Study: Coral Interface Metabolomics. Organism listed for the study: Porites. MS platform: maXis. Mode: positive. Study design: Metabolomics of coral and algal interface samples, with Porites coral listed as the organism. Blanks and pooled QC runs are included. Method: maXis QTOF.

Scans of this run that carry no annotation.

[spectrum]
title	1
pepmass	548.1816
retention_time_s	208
| peak_mz | Relative intensity |
| :-: | :-: |
| 124.022 | 0.613 |
| 165.049 | 0.613 |
| 176.030 | 0.867 |
| 243.134 | 0.840 |
| 312.181 | 1.000 |
| 325.197 | 0.720 |
| 360.130 | 0.613 |
| 468.951 | 0.613 |
| 489.094 | 0.626 |
| 524.191 | 0.707 |

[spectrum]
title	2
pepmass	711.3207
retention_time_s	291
| peak_mz | Relative intensity |
| :-: | :-: |
| 237.154 | 0.105 |
| 365.042 | 0.083 |
| 383.170 | 0.084 |
| 401.135 | 0.087 |
| 460.973 | 0.077 |
| 522.180 | 0.080 |
| 595.351 | 0.094 |
| 614.196 | 0.082 |
| 709.276 | 0.082 |
| 711.319 | 1.000 |

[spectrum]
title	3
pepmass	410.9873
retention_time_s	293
| peak_mz | Relative intensity |
| :-: | :-: |
| 274.993 | 0.078 |
| 351.916 | 0.271 |
| 352.917 | 0.117 |
| 353.916 | 0.581 |
| 354.919 | 0.115 |
| 355.912 | 0.471 |
| 356.914 | 0.097 |
| 367.930 | 0.089 |
| 408.988 | 0.410 |
| 410.986 | 1.000 |

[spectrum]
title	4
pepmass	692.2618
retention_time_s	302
| peak_mz | Relative intensity |
| :-: | :-: |
| 251.143 | 0.248 |
| 384.740 | 0.269 |
| 399.207 | 0.255 |
| 423.214 | 0.371 |
| 513.162 | 0.310 |
| 517.711 | 0.242 |
| 660.242 | 0.364 |
| 673.251 | 0.429 |
| 674.270 | 0.293 |
| 692.265 | 1.000 |

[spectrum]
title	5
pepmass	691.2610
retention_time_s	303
| peak_mz | Relative intensity |
| :-: | :-: |
| 246.081 | 0.062 |
| 513.180 | 0.066 |
| 515.176 | 0.062 |
| 555.179 | 0.150 |
| 659.230 | 0.157 |
| 660.242 | 0.091 |
| 661.235 | 0.113 |
| 673.243 | 0.120 |
| 675.242 | 0.090 |
| 691.262 | 1.000 |

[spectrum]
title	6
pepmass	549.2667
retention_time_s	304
| peak_mz | Relative intensity |
| :-: | :-: |
| 120.012 | 0.114 |
| 128.030 | 0.114 |
| 173.054 | 0.113 |
| 185.063 | 0.137 |
| 186.038 | 0.108 |
| 217.071 | 0.114 |
| 359.124 | 0.127 |
| 387.219 | 0.180 |
| 429.473 | 0.129 |
| 549.265 | 1.000 |

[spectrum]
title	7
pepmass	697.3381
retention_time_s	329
| peak_mz | Relative intensity |
| :-: | :-: |
| 96.075 | 0.090 |
| 136.111 | 0.077 |
| 162.125 | 0.103 |
| 205.081 | 0.077 |
| 207.124 | 0.079 |
| 243.192 | 0.084 |
| 535.289 | 0.150 |
| 537.300 | 0.086 |
| 695.327 | 0.134 |
| 697.341 | 1.000 |

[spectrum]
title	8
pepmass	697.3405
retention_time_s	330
| peak_mz | Relative intensity |
| :-: | :-: |
| 97.017 | 0.107 |
| 118.960 | 0.090 |
| 136.027 | 0.095 |
| 185.090 | 0.117 |
| 282.765 | 0.109 |
| 283.083 | 0.101 |
| 320.244 | 0.143 |
| 422.049 | 0.092 |
| 535.289 | 0.148 |
| 697.337 | 1.000 |

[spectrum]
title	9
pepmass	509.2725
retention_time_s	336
| peak_mz | Relative intensity |
| :-: | :-: |
| 127.067 | 0.151 |
| 229.000 | 0.142 |
| 237.145 | 0.140 |
| 301.868 | 0.128 |
| 321.027 | 0.126 |
| 331.179 | 0.149 |
| 337.182 | 0.302 |
| 362.151 | 0.128 |
| 505.433 | 0.126 |
| 509.272 | 1.000 |

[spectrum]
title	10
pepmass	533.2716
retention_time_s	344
| peak_mz | Relative intensity |
| :-: | :-: |
| 95.077 | 0.073 |
| 106.058 | 0.076 |
| 117.060 | 0.083 |
| 148.073 | 0.079 |
| 161.084 | 0.072 |
| 161.122 | 0.082 |
| 204.057 | 0.073 |
| 243.078 | 0.100 |
| 338.099 | 0.077 |
| 533.272 | 1.000 |

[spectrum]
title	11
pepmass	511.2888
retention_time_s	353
| peak_mz | Relative intensity |
| :-: | :-: |
| 104.094 | 0.345 |
| 107.068 | 0.112 |
| 133.096 | 0.116 |
| 135.111 | 0.155 |
| 264.184 | 0.112 |
| 285.087 | 0.119 |
| 313.144 | 0.114 |
| 371.182 | 0.112 |
| 415.088 | 0.128 |
| 511.286 | 1.000 |

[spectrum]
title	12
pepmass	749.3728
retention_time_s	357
| peak_mz | Relative intensity |
| :-: | :-: |
| 258.815 | 0.078 |
| 278.184 | 0.086 |
| 343.204 | 0.085 |
| 349.945 | 0.074 |
| 389.261 | 0.094 |
| 432.687 | 0.086 |
| 466.242 | 0.086 |
| 587.313 | 0.105 |
| 632.334 | 0.089 |
| 749.371 | 1.000 |

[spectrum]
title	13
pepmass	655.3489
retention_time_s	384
| peak_mz | Relative intensity |
| :-: | :-: |
| 179.132 | 0.128 |
| 303.188 | 0.908 |
| 304.192 | 0.219 |
| 337.102 | 1.000 |
| 338.104 | 0.285 |
| 339.103 | 0.212 |
| 339.167 | 0.259 |
| 341.165 | 0.134 |
| 419.208 | 0.122 |
| 439.901 | 0.155 |

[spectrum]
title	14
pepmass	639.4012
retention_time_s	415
| peak_mz | Relative intensity |
| :-: | :-: |
| 242.282 | 0.105 |
| 311.150 | 0.101 |
| 337.093 | 0.115 |
| 485.306 | 0.195 |
| 486.301 | 0.217 |
| 547.337 | 0.260 |
| 582.369 | 0.123 |
| 621.389 | 0.167 |
| 622.390 | 0.117 |
| 639.402 | 1.000 |

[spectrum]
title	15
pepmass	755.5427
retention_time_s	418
| peak_mz | Relative intensity |
| :-: | :-: |
| 371.253 | 0.989 |
| 371.297 | 0.079 |
| 372.257 | 0.370 |
| 373.261 | 0.071 |
| 387.222 | 0.094 |
| 389.265 | 1.000 |
| 390.267 | 0.366 |
| 393.234 | 0.170 |
| 405.233 | 0.098 |
| 411.245 | 0.165 |

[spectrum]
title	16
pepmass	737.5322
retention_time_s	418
| peak_mz | Relative intensity |
| :-: | :-: |
| 247.953 | 0.065 |
| 359.865 | 0.068 |
| 369.207 | 0.083 |
| 371.159 | 0.129 |
| 371.253 | 0.748 |
| 372.258 | 0.168 |
| 387.221 | 0.155 |
| 389.262 | 1.000 |
| 390.267 | 0.238 |
| 393.236 | 0.230 |

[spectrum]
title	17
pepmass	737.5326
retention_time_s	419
| peak_mz | Relative intensity |
| :-: | :-: |
| 147.037 | 0.312 |
| 362.818 | 0.199 |
| 364.820 | 0.170 |
| 371.254 | 1.000 |
| 373.258 | 0.338 |
| 387.220 | 0.184 |
| 389.263 | 0.750 |
| 390.262 | 0.294 |
| 393.235 | 0.268 |
| 541.309 | 0.168 |

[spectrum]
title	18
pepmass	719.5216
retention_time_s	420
| peak_mz | Relative intensity |
| :-: | :-: |
| 203.059 | 0.118 |
| 282.207 | 0.106 |
| 323.915 | 0.098 |
| 353.244 | 0.179 |
| 355.222 | 0.097 |
| 370.360 | 0.097 |
| 371.160 | 0.254 |
| 371.211 | 0.144 |
| 371.255 | 1.000 |
| 372.261 | 0.140 |

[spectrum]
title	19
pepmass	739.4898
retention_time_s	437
| peak_mz | Relative intensity |
| :-: | :-: |
| 182.073 | 0.046 |
| 362.833 | 0.057 |
| 364.819 | 0.110 |
| 367.778 | 0.059 |
| 369.774 | 0.053 |
| 381.238 | 1.000 |
| 382.240 | 0.242 |
| 383.244 | 0.061 |
| 420.779 | 0.051 |
| 422.782 | 0.064 |

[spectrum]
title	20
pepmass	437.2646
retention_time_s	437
| peak_mz | Relative intensity |
| :-: | :-: |
| 140.985 | 1.000 |
| 143.000 | 0.129 |
| 183.102 | 0.111 |
| 186.904 | 0.117 |
| 197.015 | 0.208 |
| 223.989 | 0.113 |
| 234.121 | 0.123 |
| 289.041 | 0.139 |
| 357.235 | 0.135 |
| 379.220 | 0.139 |

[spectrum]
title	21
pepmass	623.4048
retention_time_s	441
| peak_mz | Relative intensity |
| :-: | :-: |
| 155.038 | 0.047 |
| 259.126 | 0.076 |
| 295.165 | 0.086 |
| 296.167 | 0.051 |
| 312.165 | 0.067 |
| 550.319 | 0.049 |
| 587.384 | 0.069 |
| 605.399 | 0.184 |
| 606.409 | 0.056 |
| 623.405 | 1.000 |

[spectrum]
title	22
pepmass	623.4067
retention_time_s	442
| peak_mz | Relative intensity |
| :-: | :-: |
| 291.121 | 0.048 |
| 295.162 | 0.057 |
| 296.164 | 0.064 |
| 312.172 | 0.071 |
| 356.844 | 0.054 |
| 473.306 | 0.100 |
| 531.340 | 0.057 |
| 587.386 | 0.073 |
| 605.398 | 0.100 |
| 623.407 | 1.000 |

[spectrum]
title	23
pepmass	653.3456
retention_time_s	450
| peak_mz | Relative intensity |
| :-: | :-: |
| 109.087 | 0.169 |
| 199.141 | 0.177 |
| 557.313 | 0.185 |
| 575.312 | 0.410 |
| 577.318 | 0.177 |
| 593.314 | 0.162 |
| 594.322 | 0.348 |
| 635.331 | 0.227 |
| 636.334 | 0.308 |
| 653.345 | 1.000 |

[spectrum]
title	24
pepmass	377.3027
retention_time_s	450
| peak_mz | Relative intensity |
| :-: | :-: |
| 81.056 | 0.071 |
| 85.052 | 0.040 |
| 109.053 | 0.064 |
| 123.071 | 0.216 |
| 163.100 | 0.040 |
| 179.135 | 1.000 |
| 180.141 | 0.122 |
| 377.303 | 0.083 |

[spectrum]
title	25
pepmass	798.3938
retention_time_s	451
| peak_mz | Relative intensity |
| :-: | :-: |
| 121.091 | 0.160 |
| 123.062 | 0.133 |
| 151.002 | 0.221 |
| 167.034 | 0.202 |
| 168.029 | 1.000 |
| 169.042 | 0.246 |
| 173.126 | 0.137 |
| 323.182 | 0.152 |
| 439.289 | 0.140 |
| 653.344 | 0.327 |

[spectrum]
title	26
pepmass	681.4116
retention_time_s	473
| peak_mz | Relative intensity |
| :-: | :-: |
| 274.164 | 0.140 |
| 285.140 | 0.136 |
| 511.277 | 0.180 |
| 527.307 | 0.350 |
| 528.301 | 0.166 |
| 588.171 | 0.162 |
| 621.386 | 0.292 |
| 622.416 | 0.162 |
| 663.403 | 0.200 |
| 681.412 | 1.000 |

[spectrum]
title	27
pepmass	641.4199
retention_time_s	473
| peak_mz | Relative intensity |
| :-: | :-: |
| 109.089 | 0.182 |
| 161.051 | 0.073 |
| 215.135 | 0.097 |
| 280.257 | 0.107 |
| 500.484 | 0.153 |
| 518.495 | 0.112 |
| 547.363 | 0.079 |
| 637.417 | 0.113 |
| 638.427 | 1.000 |
| 639.427 | 0.252 |

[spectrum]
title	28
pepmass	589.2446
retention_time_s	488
| peak_mz | Relative intensity |
| :-: | :-: |
| 470.218 | 0.041 |
| 485.231 | 0.064 |
| 487.255 | 0.043 |
| 529.223 | 0.204 |
| 530.229 | 0.161 |
| 531.229 | 0.056 |
| 532.239 | 0.065 |
| 533.253 | 0.178 |
| 565.295 | 0.048 |
| 589.244 | 1.000 |

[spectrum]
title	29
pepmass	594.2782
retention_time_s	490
| peak_mz | Relative intensity |
| :-: | :-: |
| 119.080 | 0.217 |
| 145.093 | 0.217 |
| 164.911 | 0.223 |
| 185.087 | 0.253 |
| 531.630 | 0.233 |
| 533.251 | 0.333 |
| 534.251 | 0.374 |
| 591.249 | 0.433 |
| 592.255 | 0.437 |
| 594.281 | 1.000 |

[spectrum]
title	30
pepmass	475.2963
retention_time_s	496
| peak_mz | Relative intensity |
| :-: | :-: |
| 91.003 | 0.145 |
| 147.107 | 0.212 |
| 251.040 | 1.000 |
| 251.074 | 0.351 |
| 252.046 | 0.220 |
| 307.105 | 0.440 |
| 309.108 | 0.179 |
| 325.122 | 0.181 |
| 363.173 | 0.315 |
| 473.345 | 0.181 |

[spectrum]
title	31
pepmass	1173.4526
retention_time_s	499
| peak_mz | Relative intensity |
| :-: | :-: |
| 587.228 | 1.000 |
| 588.233 | 0.524 |
| 589.236 | 0.139 |

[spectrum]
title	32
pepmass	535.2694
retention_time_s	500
| peak_mz | Relative intensity |
| :-: | :-: |
| 111.075 | 0.046 |
| 433.195 | 0.052 |
| 434.241 | 0.047 |
| 435.250 | 0.162 |
| 447.219 | 0.135 |
| 448.217 | 0.098 |
| 483.357 | 0.046 |
| 507.274 | 0.177 |
| 508.273 | 0.091 |
| 535.269 | 1.000 |

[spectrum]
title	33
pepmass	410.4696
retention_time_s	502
| peak_mz | Relative intensity |
| :-: | :-: |
| 125.063 | 0.163 |
| 137.047 | 0.136 |
| 152.136 | 0.125 |
| 178.061 | 0.144 |
| 184.064 | 0.110 |
| 189.120 | 0.140 |
| 223.100 | 0.136 |
| 266.136 | 0.140 |
| 338.776 | 0.110 |
| 410.473 | 1.000 |

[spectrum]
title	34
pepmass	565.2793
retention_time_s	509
| peak_mz | Relative intensity |
| :-: | :-: |
| 147.008 | 0.160 |
| 185.109 | 0.146 |
| 228.927 | 0.146 |
| 239.151 | 0.162 |
| 256.808 | 0.140 |
| 258.808 | 0.140 |
| 476.223 | 0.192 |
| 477.217 | 0.158 |
| 533.242 | 0.152 |
| 565.279 | 1.000 |

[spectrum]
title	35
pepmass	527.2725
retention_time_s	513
| peak_mz | Relative intensity |
| :-: | :-: |
| 98.910 | 0.191 |
| 157.160 | 0.145 |
| 176.867 | 0.150 |
| 202.100 | 0.161 |
| 267.071 | 0.147 |
| 449.242 | 1.000 |
| 450.248 | 0.484 |
| 451.263 | 0.297 |
| 452.260 | 0.219 |
| 467.257 | 0.157 |

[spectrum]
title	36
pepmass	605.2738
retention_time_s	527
| peak_mz | Relative intensity |
| :-: | :-: |
| 85.086 | 0.077 |
| 461.236 | 0.089 |
| 545.254 | 0.181 |
| 546.250 | 0.132 |
| 547.267 | 0.502 |
| 548.270 | 0.125 |
| 549.289 | 0.098 |
| 574.283 | 0.077 |
| 603.651 | 0.080 |
| 605.276 | 1.000 |

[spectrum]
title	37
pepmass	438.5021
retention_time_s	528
| peak_mz | Relative intensity |
| :-: | :-: |
| 112.988 | 0.055 |
| 120.975 | 0.057 |
| 186.222 | 0.052 |
| 199.989 | 0.057 |
| 214.240 | 0.060 |
| 215.242 | 0.061 |
| 227.192 | 0.055 |
| 230.132 | 0.058 |
| 397.216 | 0.050 |
| 438.501 | 1.000 |

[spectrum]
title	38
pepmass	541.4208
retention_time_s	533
| peak_mz | Relative intensity |
| :-: | :-: |
| 111.079 | 0.112 |
| 147.102 | 0.113 |
| 158.193 | 0.105 |
| 166.123 | 0.138 |
| 196.058 | 0.099 |
| 206.893 | 0.126 |
| 235.044 | 0.131 |
| 400.320 | 0.103 |
| 464.283 | 0.101 |
| 541.420 | 1.000 |

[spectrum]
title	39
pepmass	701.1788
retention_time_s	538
| peak_mz | Relative intensity |
| :-: | :-: |
| 184.069 | 0.272 |
| 473.198 | 0.203 |
| 620.262 | 0.418 |
| 621.263 | 0.215 |
| 622.262 | 0.166 |
| 639.159 | 0.498 |
| 640.155 | 0.198 |
| 641.154 | 0.310 |
| 699.181 | 0.566 |
| 701.177 | 1.000 |

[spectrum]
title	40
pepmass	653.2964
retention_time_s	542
| peak_mz | Relative intensity |
| :-: | :-: |
| 413.260 | 0.180 |
| 465.227 | 0.302 |
| 480.253 | 0.202 |
| 515.177 | 0.173 |
| 535.266 | 0.500 |
| 536.269 | 0.184 |
| 579.259 | 1.000 |
| 580.261 | 0.276 |
| 594.291 | 0.260 |
| 653.296 | 0.775 |

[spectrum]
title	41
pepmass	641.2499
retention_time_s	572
| peak_mz | Relative intensity |
| :-: | :-: |
| 80.041 | 0.146 |
| 133.077 | 0.134 |
| 215.032 | 0.144 |
| 293.025 | 0.136 |
| 339.198 | 0.149 |
| 385.216 | 0.136 |
| 581.233 | 0.354 |
| 583.232 | 0.291 |
| 606.291 | 0.140 |
| 641.254 | 1.000 |

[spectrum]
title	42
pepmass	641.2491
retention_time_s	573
| peak_mz | Relative intensity |
| :-: | :-: |
| 123.101 | 0.107 |
| 124.077 | 0.097 |
| 243.081 | 0.100 |
| 455.233 | 0.107 |
| 581.231 | 0.342 |
| 582.236 | 0.124 |
| 583.231 | 0.138 |
| 605.272 | 0.245 |
| 607.279 | 0.127 |
| 641.251 | 1.000 |

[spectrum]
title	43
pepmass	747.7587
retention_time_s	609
| peak_mz | Relative intensity |
| :-: | :-: |
| 233.167 | 0.249 |
| 369.782 | 0.328 |
| 371.776 | 0.252 |
| 372.732 | 1.000 |
| 374.735 | 0.530 |
| 423.748 | 0.408 |
| 425.733 | 0.413 |
| 427.732 | 0.444 |
| 428.698 | 0.722 |
| 430.701 | 0.394 |

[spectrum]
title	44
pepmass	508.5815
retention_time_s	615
| peak_mz | Relative intensity |
| :-: | :-: |
| 102.051 | 0.160 |
| 118.957 | 0.146 |
| 133.072 | 0.194 |
| 165.152 | 0.148 |
| 167.961 | 0.156 |
| 185.153 | 0.148 |
| 242.283 | 0.165 |
| 268.294 | 0.175 |
| 283.264 | 0.156 |
| 508.579 | 1.000 |

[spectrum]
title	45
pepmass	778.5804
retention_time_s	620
| peak_mz | Relative intensity |
| :-: | :-: |
| 162.982 | 0.180 |
| 256.817 | 0.316 |
| 314.777 | 0.164 |
| 372.734 | 0.200 |
| 374.730 | 0.218 |
| 376.733 | 0.162 |
| 397.758 | 0.191 |
| 432.697 | 0.189 |
| 548.607 | 0.164 |
| 778.577 | 1.000 |

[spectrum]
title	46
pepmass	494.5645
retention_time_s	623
| peak_mz | Relative intensity |
| :-: | :-: |
| 103.998 | 0.050 |
| 109.068 | 0.051 |
| 194.076 | 0.046 |
| 200.856 | 0.049 |
| 270.321 | 0.131 |
| 271.318 | 0.050 |
| 303.362 | 0.048 |
| 369.180 | 0.057 |
| 453.023 | 0.052 |
| 494.566 | 1.000 |

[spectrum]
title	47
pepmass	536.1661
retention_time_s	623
| peak_mz | Relative intensity |
| :-: | :-: |
| 149.034 | 0.312 |
| 167.045 | 0.235 |
| 225.039 | 0.319 |
| 281.041 | 0.438 |
| 282.051 | 0.240 |
| 282.276 | 0.450 |
| 299.056 | 1.000 |
| 300.058 | 0.450 |
| 301.059 | 0.480 |
| 344.977 | 0.310 |

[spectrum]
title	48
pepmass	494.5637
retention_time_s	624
| peak_mz | Relative intensity |
| :-: | :-: |
| 80.935 | 0.058 |
| 231.080 | 0.061 |
| 242.275 | 0.163 |
| 261.107 | 0.065 |
| 266.032 | 0.073 |
| 307.147 | 0.064 |
| 316.007 | 0.059 |
| 350.157 | 0.082 |
| 447.051 | 0.074 |
| 494.565 | 1.000 |

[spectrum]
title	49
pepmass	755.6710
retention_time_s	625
| peak_mz | Relative intensity |
| :-: | :-: |
| 198.849 | 0.256 |
| 256.813 | 0.267 |
| 276.270 | 0.291 |
| 370.737 | 0.240 |
| 372.735 | 0.245 |
| 430.696 | 0.625 |
| 432.692 | 1.000 |
| 434.688 | 0.639 |
| 486.656 | 0.318 |
| 488.653 | 0.655 |

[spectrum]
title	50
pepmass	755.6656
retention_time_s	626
| peak_mz | Relative intensity |
| :-: | :-: |
| 254.820 | 0.496 |
| 330.741 | 0.256 |
| 378.719 | 0.276 |
| 428.700 | 0.248 |
| 430.691 | 0.434 |
| 432.691 | 1.000 |
| 434.688 | 0.755 |
| 436.678 | 0.408 |
| 541.654 | 0.237 |
| 696.945 | 0.225 |

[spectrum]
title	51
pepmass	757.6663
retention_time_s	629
| peak_mz | Relative intensity |
| :-: | :-: |
| 254.817 | 0.424 |
| 370.734 | 0.463 |
| 432.693 | 0.499 |
| 434.685 | 0.807 |
| 436.686 | 0.401 |
| 486.653 | 0.667 |
| 488.657 | 0.964 |
| 490.656 | 1.000 |
| 546.615 | 0.537 |
| 548.613 | 0.617 |

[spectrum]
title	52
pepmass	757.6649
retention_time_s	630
| peak_mz | Relative intensity |
| :-: | :-: |
| 256.819 | 0.294 |
| 372.728 | 0.255 |
| 374.729 | 0.232 |
| 430.692 | 0.241 |
| 432.696 | 0.232 |
| 434.693 | 0.334 |
| 488.652 | 0.568 |
| 490.655 | 1.000 |
| 544.612 | 0.223 |
| 546.617 | 0.292 |

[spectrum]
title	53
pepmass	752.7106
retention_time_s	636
| peak_mz | Relative intensity |
| :-: | :-: |
| 256.816 | 0.403 |
| 372.733 | 0.370 |
| 374.734 | 0.314 |
| 428.699 | 0.521 |
| 430.698 | 0.781 |
| 432.694 | 1.000 |
| 486.657 | 0.514 |
| 487.692 | 0.399 |
| 488.655 | 0.847 |
| 490.657 | 0.554 |

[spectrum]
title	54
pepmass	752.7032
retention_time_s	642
| peak_mz | Relative intensity |
| :-: | :-: |
| 256.815 | 0.291 |
| 374.733 | 0.479 |
| 376.738 | 0.243 |
| 429.737 | 0.384 |
| 430.694 | 0.845 |
| 432.690 | 1.000 |
| 434.689 | 0.396 |
| 436.691 | 0.241 |
| 488.652 | 0.827 |
| 490.651 | 0.450 |

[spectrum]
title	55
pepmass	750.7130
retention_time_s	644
| peak_mz | Relative intensity |
| :-: | :-: |
| 372.734 | 0.309 |
| 374.734 | 0.349 |
| 376.731 | 0.283 |
| 428.695 | 0.383 |
| 430.692 | 1.000 |
| 432.688 | 0.653 |
| 434.688 | 0.182 |
| 480.748 | 0.212 |
| 485.695 | 0.418 |
| 486.657 | 0.259 |

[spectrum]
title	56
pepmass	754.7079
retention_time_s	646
| peak_mz | Relative intensity |
| :-: | :-: |
| 370.734 | 0.521 |
| 372.736 | 0.224 |
| 430.692 | 1.000 |
| 432.693 | 0.693 |
| 434.694 | 0.419 |
| 485.695 | 0.433 |
| 486.661 | 0.212 |
| 488.654 | 0.629 |
| 490.651 | 0.696 |
| 546.617 | 0.410 |

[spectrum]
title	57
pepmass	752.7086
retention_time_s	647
| peak_mz | Relative intensity |
| :-: | :-: |
| 256.810 | 0.241 |
| 258.811 | 0.262 |
| 374.731 | 0.292 |
| 428.696 | 0.297 |
| 429.732 | 0.250 |
| 430.695 | 0.955 |
| 432.690 | 1.000 |
| 434.690 | 0.276 |
| 486.658 | 0.525 |
| 488.653 | 0.466 |

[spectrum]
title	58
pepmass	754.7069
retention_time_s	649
| peak_mz | Relative intensity |
| :-: | :-: |
| 254.818 | 0.194 |
| 372.736 | 0.528 |
| 376.731 | 0.246 |
| 430.692 | 0.676 |
| 432.688 | 1.000 |
| 434.686 | 0.426 |
| 436.681 | 0.236 |
| 485.688 | 0.198 |
| 486.659 | 0.268 |
| 488.654 | 0.972 |

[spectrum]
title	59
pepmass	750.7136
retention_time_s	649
| peak_mz | Relative intensity |
| :-: | :-: |
| 372.731 | 0.903 |
| 374.732 | 0.889 |
| 376.728 | 0.523 |
| 425.740 | 0.363 |
| 428.699 | 0.903 |
| 429.736 | 0.436 |
| 430.692 | 1.000 |
| 432.693 | 0.895 |
| 434.689 | 0.491 |
| 488.653 | 0.579 |

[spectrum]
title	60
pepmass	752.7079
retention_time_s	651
| peak_mz | Relative intensity |
| :-: | :-: |
| 254.815 | 0.356 |
| 372.737 | 0.333 |
| 376.730 | 0.226 |
| 430.693 | 0.988 |
| 432.690 | 1.000 |
| 434.692 | 0.253 |
| 485.694 | 0.433 |
| 487.693 | 0.287 |
| 488.652 | 0.797 |
| 490.650 | 0.333 |
